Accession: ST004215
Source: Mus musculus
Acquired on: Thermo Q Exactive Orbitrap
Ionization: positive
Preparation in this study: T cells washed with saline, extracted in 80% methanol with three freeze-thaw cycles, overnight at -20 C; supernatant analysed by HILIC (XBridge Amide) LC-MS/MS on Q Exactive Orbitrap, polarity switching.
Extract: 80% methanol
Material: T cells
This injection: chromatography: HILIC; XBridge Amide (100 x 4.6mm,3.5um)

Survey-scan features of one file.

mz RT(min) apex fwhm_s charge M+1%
132.1018 12.73 2.1e7 17 - -
118.0861 12.73 5.1e6 10 - -
122.0811 12.73 1.9e6 385 - -
144.9273 12.73 1.0e6 15 - -
551.9678 12.73 7.8e5 27 1 10
203.2228 12.73 7.0e5 14 1 12
573.9481 12.73 5.1e5 15 1 12
146.1650 12.76 1.8e7 31 1 8
158.1650 12.76 9.7e5 67 - -
129.1385 12.76 7.2e5 22 1 7
168.9458 12.76 5.8e5 17 - -
133.1053 12.82 1.4e6 9 - -
123.0552 12.84 1.0e6 70 - -
64.0159 12.87 8.3e6 15 - -
83.0603 12.87 3.3e6 60 - -
166.0861 12.96 3.2e6 19 - -
171.1490 12.99 9.7e5 39 - -
60.0446 12.99 4.9e5 200 - -
132.1018 13.01 2.3e7 22 - -
508.0025 13.01 4.2e6 19 1 12
83.0603 13.01 3.2e6 14 - -
529.9848 13.01 1.6e6 31 - -
525.0292 13.01 9.6e5 17 1 12
118.0862 13.04 5.7e6 10 - -
64.0159 13.10 3.6e6 12 - -
171.1490 13.10 9.6e5 7 - -
86.0964 13.13 1.2e6 46 - -
146.0811 13.13 8.8e5 34 - -
83.0603 13.16 3.4e6 40 - -
506.9573 13.24 7.7e5 14 1 11
132.1018 13.33 2.3e7 11 - -
118.0862 13.33 5.8e6 12 - -
64.0159 13.33 2.2e6 35 - -
124.0869 13.33 1.0e6 40 - -
146.0811 13.33 9.3e5 14 - -
150.0581 13.33 8.0e5 11 - -
502.0019 13.51 3.1e6 17 1 9
613.1574 13.51 1.4e6 16 1 25
105.0423 13.53 1.3e6 17 - -
150.0582 13.56 8.3e5 12 - -
